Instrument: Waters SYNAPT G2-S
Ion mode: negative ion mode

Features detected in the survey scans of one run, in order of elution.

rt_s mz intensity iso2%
182 296.111 1.5e3 -
182 254.048 1.2e3 -
182 136.040 1.2e3 -
182 303.106 1.1e3 -
182 187.096 5.9e2 -
182 705.193 4.5e2 -
182 275.112 3.4e2 -
182 387.162 2.8e2 -
182 348.085 2.4e2 -
183 693.101 1.3e3 -
183 129.092 1.3e3 -
183 428.039 4.6e2 -
183 445.201 4.0e2 -
183 279.016 4.0e2 -
184 165.019 2.4e3 -
184 397.146 2.3e3 -
184 371.129 2.2e3 -
184 682.076 2.0e3 -
184 469.070 1.7e3 -
184 294.096 1.6e3 -
184 253.034 1.4e3 -
184 819.222 1.2e3 -
184 715.086 7.8e2 -
184 461.102 5.3e2 -
184 485.045 4.2e2 -
184 362.161 3.1e2 -
184 137.024 3.0e2 -
184 479.077 2.9e2 -
185 320.115 4.0e3 -
185 433.109 3.3e3 -
185 809.238 3.3e3 -
185 475.082 2.4e3 -
185 155.107 1.5e3 -
185 258.132 1.5e3 -
185 309.099 1.4e3 -
185 407.086 1.3e3 -
185 346.129 6.3e2 -
185 103.003 5.8e2 -
185 130.998 5.0e2 -
185 342.095 4.4e2 -
185 524.208 4.1e2 -
185 515.074 3.9e2 -
185 321.151 2.7e2 -
185 101.024 2.7e2 -
185 301.084 2.4e2 -
186 222.076 4.1e3 -
186 289.163 2.3e3 -
186 359.131 1.9e3 -
186 223.060 1.3e3 -
186 518.159 7.7e2 -
186 240.084 6.5e2 -
186 231.085 6.3e2 -
186 302.053 4.7e2 -
187 375.125 1.4e3 -
187 209.044 7.6e2 -
187 595.119 5.8e2 -
187 397.108 5.8e2 -
187 648.225 4.9e2 -
187 181.050 4.1e2 -
187 137.096 2.1e2 -
189 183.102 3.9e3 -
189 262.110 2.0e3 -
189 307.137 1.5e3 -
189 190.017 4.9e2 -
189 192.065 4.8e2 -
189 411.125 3.9e2 -
189 309.132 3.1e2 -
189 479.104 3.1e2 -
190 431.187 4.0e3 -
190 287.148 1.2e3 -
190 429.172 1.1e3 -
190 615.211 8.1e2 -
190 547.141 7.1e2 -
190 441.172 6.2e2 -
190 433.197 4.6e2 -
190 261.133 4.4e2 -
190 315.179 4.3e2 -
190 124.007 4.2e2 -
190 411.161 3.2e2 -
190 609.136 3.1e2 -
190 401.142 3.1e2 -
190 399.035 3.0e2 -
191 248.091 3.5e3 -
191 403.193 2.9e3 -
191 276.089 1.9e3 -
191 171.102 1.6e3 -
191 382.185 8.1e2 -
191 199.132 7.0e2 -
191 269.137 3.5e2 -
191 445.166 2.7e2 -
191 465.096 2.4e2 -
192 158.060 3.7e3 -
192 439.156 2.4e3 -
192 273.168 1.7e3 -
192 236.091 1.7e3 -
192 365.179 1.4e3 -
192 402.179 1.2e3 -
192 226.108 9.8e2 -
192 417.208 9.1e2 -
192 128.035 9.1e2 -
192 389.139 8.0e2 -
192 162.022 7.2e2 -
192 212.092 6.8e2 -
192 272.052 6.6e2 -
192 639.142 3.7e2 -
192 535.104 3.6e2 -
192 343.137 3.4e2 -
192 419.185 3.2e2 -
192 681.194 3.0e2 -
192 185.117 3.0e2 -
192 539.118 2.2e2 -
192 195.066 2.2e2 -
193 217.143 3.6e3 -
193 403.156 3.3e3 -
193 223.060 6.0e2 -
193 269.100 4.9e2 -
193 508.213 4.2e2 -
193 251.126 3.5e2 -
193 333.005 2.6e2 -
193 393.116 2.6e2 -
193 311.147 2.4e2 -
193 372.147 2.2e2 -
194 240.123 3.7e3 -
194 359.167 3.3e3 -
194 271.153 2.6e3 -
194 385.145 1.7e3 -
194 461.067 1.2e3 -
194 178.050 7.7e2 -
194 229.107 6.3e2 -
194 361.219 4.1e2 -
194 279.043 4.0e2 -
194 285.131 3.9e2 -
194 509.218 3.9e2 -
194 358.141 3.5e2 -
194 219.067 2.4e2 -
194 316.119 2.2e2 -
195 193.035 1.0e3 -
195 308.151 9.7e2 -
195 245.092 9.5e2 -
195 213.076 7.5e2 -
195 451.154 6.7e2 -
195 391.137 5.8e2 -
195 565.113 5.8e2 -
195 463.084 5.5e2 -
195 284.149 4.3e2 -
195 335.169 3.4e2 -
195 493.128 3.2e2 -
195 427.158 3.0e2 -
195 621.097 2.9e2 -
195 439.083 2.5e2 -
196 175.024 4.0e3 -
196 433.109 3.8e3 -
196 113.024 2.8e3 -
196 435.218 2.5e3 -
196 389.176 1.4e3 -
196 333.153 9.7e2 -
196 255.122 6.9e2 -
196 301.163 6.6e2 -
196 391.192 3.9e2 -
196 459.218 2.4e2 -
196 129.019 2.1e2 -
197 443.057 4.4e3 -
197 267.028 2.1e3 -
197 258.133 2.1e3 -
197 418.203 1.2e3 -
197 511.046 8.1e2 -
197 447.218 4.5e2 -
197 299.147 3.1e2 -
197 413.176 3.0e2 -
197 325.089 3.0e2 -
197 189.989 2.2e2 -
198 637.132 2.5e3 12
198 269.044 2.4e3 -
198 278.101 1.6e3 -
198 467.054 1.3e3 -
198 407.187 8.4e2 -
198 477.097 7.2e2 -
198 287.185 6.7e2 -
198 395.131 5.3e2 -
198 297.169 3.2e2 -
198 462.070 2.9e2 -
198 479.078 2.3e2 -
198 274.006 2.2e2 -
200 419.094 4.3e3 -
200 224.092 1.8e3 -
200 273.169 1.4e3 -
200 425.177 1.3e3 -
200 419.223 7.3e2 -
200 346.093 4.0e2 -
200 527.042 3.9e2 -
200 367.172 3.0e2 -
200 336.149 2.5e2 -
201 737.194 2.4e3 -
201 383.128 1.9e3 -
201 248.091 1.5e3 -
201 301.141 9.8e2 -
201 499.153 7.0e2 -
201 404.167 2.8e2 -
202 466.106 3.6e3 -
202 461.104 2.5e3 -
202 115.003 1.5e3 -
202 706.238 9.5e2 -
202 505.164 8.7e2 -
202 429.208 6.2e2 -
202 381.187 5.8e2 -
202 245.137 5.0e2 -
202 638.139 4.8e2 -
202 447.080 4.7e2 -
202 227.036 4.3e2 -
202 430.209 3.1e2 -
202 329.120 2.9e2 -
202 343.135 2.4e2 -
202 392.108 2.3e2 -
203 614.249 3.9e3 -
203 592.268 3.0e3 -
203 113.024 3.0e3 -
203 261.006 2.5e3 -
203 331.137 1.7e3 -
203 645.206 1.5e3 -
203 197.081 1.5e3 -
203 373.146 1.3e3 -
203 306.993 9.8e2 -
203 137.025 2.2e2 -
204 435.218 2.0e3 -
204 237.112 1.7e3 -
204 137.097 1.3e3 -
204 274.068 1.1e3 -
204 441.172 1.0e3 -
204 449.197 7.2e2 -
204 301.163 6.6e2 -
204 293.014 6.5e2 -
204 336.036 4.7e2 -
204 427.103 3.9e2 -
204 463.157 2.6e2 -
204 137.060 2.6e2 -
204 177.055 2.3e2 -
205 773.384 3.8e3 -
205 405.208 3.5e3 -
205 185.081 2.3e3 -
205 459.088 1.8e3 -
205 242.995 9.9e2 -
205 616.263 7.5e2 -
205 445.156 4.5e2 -
205 334.089 3.8e2 -
205 379.173 3.3e2 -
205 483.046 2.1e2 -
206 247.153 3.7e3 -
206 186.113 1.9e3 -
206 282.133 1.7e3 -
206 264.122 1.7e3 -
206 381.009 1.3e3 -
206 377.193 8.8e2 -
206 317.194 5.5e2 -
206 353.178 5.5e2 -
206 241.143 4.0e2 -
206 787.366 4.0e2 -
206 215.092 3.1e2 -
206 320.933 2.9e2 -
206 229.143 2.5e2 -
207 533.160 2.9e3 -
207 377.142 2.6e3 -
207 265.143 1.6e3 -
207 244.081 1.4e3 -
207 607.122 1.4e3 -
207 319.137 1.4e3 -
207 200.091 7.9e2 -
207 417.208 7.1e2 -
207 283.152 4.9e2 -
207 547.102 2.6e2 -
208 713.339 2.7e3 -
208 489.097 2.6e3 -
208 313.068 1.7e3 -
208 407.093 1.5e3 -
208 877.305 7.9e2 -
208 334.126 5.1e2 -
208 517.155 4.3e2 -
208 402.183 3.4e2 -
208 285.038 3.4e2 -
208 358.129 2.2e2 -
209 273.075 3.8e3 -
209 455.184 3.8e3 -
209 121.029 3.7e3 -
209 751.364 3.4e3 -
209 141.091 2.7e3 -
209 606.250 2.2e3 -
209 647.223 1.4e3 -
209 628.232 8.5e2 -
209 595.266 7.1e2 -
209 207.064 6.7e2 -
209 487.122 6.4e2 -
209 256.154 4.4e2 -
209 879.312 3.7e2 -
209 254.138 3.1e2 -
209 573.219 3.0e2 -
209 833.277 2.7e2 -
209 253.143 2.2e2 -
211 491.113 1.6e3 -
211 261.132 1.2e3 -
211 246.990 8.9e2 -
211 333.148 4.2e2 -
211 171.102 3.6e2 -
211 246.004 3.0e2 -
212 240.123 1.7e3 -
212 320.114 1.2e3 -
212 465.098 7.3e2 -
212 217.144 6.5e2 -
212 332.115 5.5e2 -
212 582.215 3.9e2 -
212 402.991 3.8e2 -
212 547.010 3.4e2 -
212 187.096 3.2e2 -
212 431.151 3.1e2 -
212 217.106 2.9e2 -
212 279.044 2.6e2 -
212 430.204 2.3e2 -
213 469.069 3.4e3 -
213 321.153 3.0e3 -
213 651.147 2.7e3 -
213 371.077 2.7e3 -
213 380.171 2.0e3 -
213 269.044 1.1e3 -
213 467.054 6.2e2 -
213 485.043 6.0e2 -
213 197.081 6.0e2 -
213 669.269 5.0e2 -
213 259.116 4.7e2 -
213 508.216 4.7e2 -
213 401.085 4.4e2 -
213 301.053 4.0e2 -
213 429.081 2.6e2 -
213 127.076 2.4e2 -
213 418.211 2.3e2 -
214 242.138 4.1e3 -
214 477.229 9.6e2 -
214 231.122 5.9e2 -
214 392.178 5.5e2 -
214 269.174 5.4e2 -
214 406.204 5.1e2 -
214 374.168 4.3e2 -
214 297.168 4.1e2 -
214 473.197 2.6e2 -
214 247.016 2.6e2 -
214 453.173 2.5e2 -
214 407.206 2.3e2 -
214 347.131 2.2e2 -
215 461.102 5.7e2 -
215 608.126 5.1e2 -
215 337.137 2.9e2 -
216 489.061 3.0e3 -
216 413.141 2.5e3 -
216 359.132 2.2e3 8
216 273.169 7.9e2 -
216 248.094 4.5e2 -
216 577.114 2.9e2 -
217 193.034 2.2e3 -
217 177.094 1.7e3 -
217 271.153 1.4e3 -
217 399.123 1.2e3 -
217 218.084 1.1e3 -
217 371.167 9.9e2 -
217 415.193 5.7e2 -
217 362.160 5.6e2 -
217 431.093 5.4e2 -
217 441.172 5.4e2 -
217 359.167 3.3e2 -
217 219.998 2.7e2 -
217 128.034 2.3e2 -
217 314.053 2.3e2 -
217 451.104 2.3e2 -
218 184.097 3.0e3 -
218 245.091 2.8e3 -
218 248.004 1.7e3 -
218 361.146 1.3e3 -
218 447.124 1.1e3 -
218 137.024 8.2e2 -
218 389.202 6.7e2 -
218 422.144 6.3e2 -
218 339.049 5.1e2 -
218 404.168 2.8e2 -
218 432.191 2.5e2 -
218 194.081 2.3e2 -
219 218.048 2.0e3 -
219 240.123 1.8e3 -
219 345.152 1.8e3 -
219 351.015 1.1e3 -
219 284.109 9.3e2 -
219 457.159 6.7e2 -
219 449.140 6.4e2 -
219 199.096 5.1e2 -
219 171.139 5.1e2 -
219 252.084 2.9e2 -
219 346.128 2.8e2 -
219 149.060 2.4e2 -
220 449.103 1.8e3 -
220 246.013 1.1e3 -
220 273.074 7.2e2 -
220 375.162 5.4e2 -
220 266.139 2.8e2 -
222 175.096 2.9e3 -
222 485.100 1.8e3 -
